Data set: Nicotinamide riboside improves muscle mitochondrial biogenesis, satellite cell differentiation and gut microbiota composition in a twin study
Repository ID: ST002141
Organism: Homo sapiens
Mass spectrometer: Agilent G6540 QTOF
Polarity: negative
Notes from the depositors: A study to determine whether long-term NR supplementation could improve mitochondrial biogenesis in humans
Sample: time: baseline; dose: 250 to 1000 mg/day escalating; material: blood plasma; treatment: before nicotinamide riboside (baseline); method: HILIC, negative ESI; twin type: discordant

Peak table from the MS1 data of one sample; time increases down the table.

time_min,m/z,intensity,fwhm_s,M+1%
3.09,657.006,9.0e2,10,-
3.09,618.998,8.9e2,7,-
3.10,452.997,1.2e3,35,-
3.10,504.995,1.1e3,14,-
3.10,468.988,9.7e2,7,-
3.10,488.994,8.7e2,13,-
3.10,734.997,7.9e2,7,-
3.11,400.985,1.0e3,6,-
3.11,640.996,1.0e3,13,-
3.11,870.998,9.2e2,9,-
3.11,529.004,9.1e2,6,-
3.11,392.995,8.7e2,2,-
3.11,729.013,8.0e2,7,-
3.12,376.991,1.3e3,9,-
3.12,294.986,1.2e3,15,-
3.12,396.992,1.1e3,22,-
3.12,338.993,1.0e3,19,-
3.12,370.999,9.6e2,6,-
3.12,430.993,9.4e2,15,-
3.12,388.997,9.2e2,4,-
3.12,556.999,9.0e2,10,-
3.13,446.997,9.5e2,8,-
3.13,521.002,8.5e2,11,-
3.13,754.999,8.2e2,21,-
3.13,566.999,8.1e2,4,-
3.14,502.997,8.8e2,5,-
3.15,433.000,8.0e2,4,-
3.17,466.805,1.1e3,5,-
3.17,1306.421,1.0e3,4,59
3.17,441.000,9.1e2,4,-
3.18,1136.493,1.0e3,4,68
3.19,1052.534,1.2e3,5,87
3.19,1222.453,1.1e3,4,-
3.19,1390.378,9.6e2,4,48
3.21,298.882,1.1e3,6,-
3.25,120.927,7.9e2,3,-
3.26,508.992,8.4e2,6,-
3.27,955.978,1.0e3,4,-
3.27,376.993,9.5e2,4,-
3.27,308.999,8.5e2,7,-
3.27,456.995,8.4e2,6,-
3.27,510.999,8.1e2,4,-
3.27,643.007,8.1e2,6,-
3.27,354.988,8.0e2,3,-
3.27,324.991,7.9e2,5,-
3.28,1006.079,1.2e3,5,-
3.28,482.559,1.1e3,14,-
3.28,1008.078,9.5e2,5,-
3.28,546.999,9.4e2,2,-
3.28,356.997,8.8e2,8,-
3.29,706.354,9.6e2,13,-
3.29,704.358,9.0e2,12,-
3.29,421.003,8.6e2,10,-
3.34,654.997,9.1e2,4,-
3.35,556.991,8.3e2,12,-
3.36,528.997,1.0e3,8,-
3.36,352.993,8.6e2,9,-
3.36,317.004,8.4e2,6,-
3.36,461.004,8.3e2,7,-
3.36,632.417,8.2e2,6,-
3.37,284.999,1.2e3,9,-
3.37,240.991,1.1e3,5,-
3.37,334.694,1.1e3,15,-
3.37,532.993,1.1e3,21,-
3.37,466.998,1.1e3,9,-
3.37,602.996,1.1e3,8,-
3.37,455.001,9.5e2,6,-
3.37,760.998,8.5e2,7,-
3.37,668.999,8.4e2,2,-
3.37,957.004,8.3e2,8,-
3.37,252.993,8.2e2,4,-
3.38,308.996,1.2e3,6,-
3.38,496.993,1.2e3,9,-
3.38,516.997,1.2e3,41,-
3.38,480.999,1.2e3,7,-
3.38,537.002,1.2e3,15,-
3.38,368.995,1.2e3,10,-
3.38,555.002,1.1e3,32,-
3.38,452.996,1.1e3,23,-
3.38,1002.081,1.1e3,5,-
3.38,622.999,1.1e3,12,-
3.38,500.996,1.0e3,21,-
3.38,260.761,1.0e3,14,-
3.38,582.998,9.5e2,21,-
3.38,346.996,9.5e2,7,-
3.38,530.996,9.5e2,12,-
3.38,663.010,9.3e2,4,-
3.38,494.999,8.9e2,18,-
3.38,598.997,8.7e2,7,-
3.38,1008.069,8.6e2,9,-
3.38,719.006,8.4e2,4,-
3.38,829.002,8.2e2,21,-
3.38,586.994,8.1e2,12,-
3.38,280.983,8.1e2,6,-
3.38,70.946,8.1e2,4,-
3.38,274.993,7.9e2,4,-
3.39,499.001,1.3e3,28,-
3.39,615.000,1.1e3,26,-
3.39,350.991,1.1e3,6,-
3.39,649.002,1.1e3,43,-
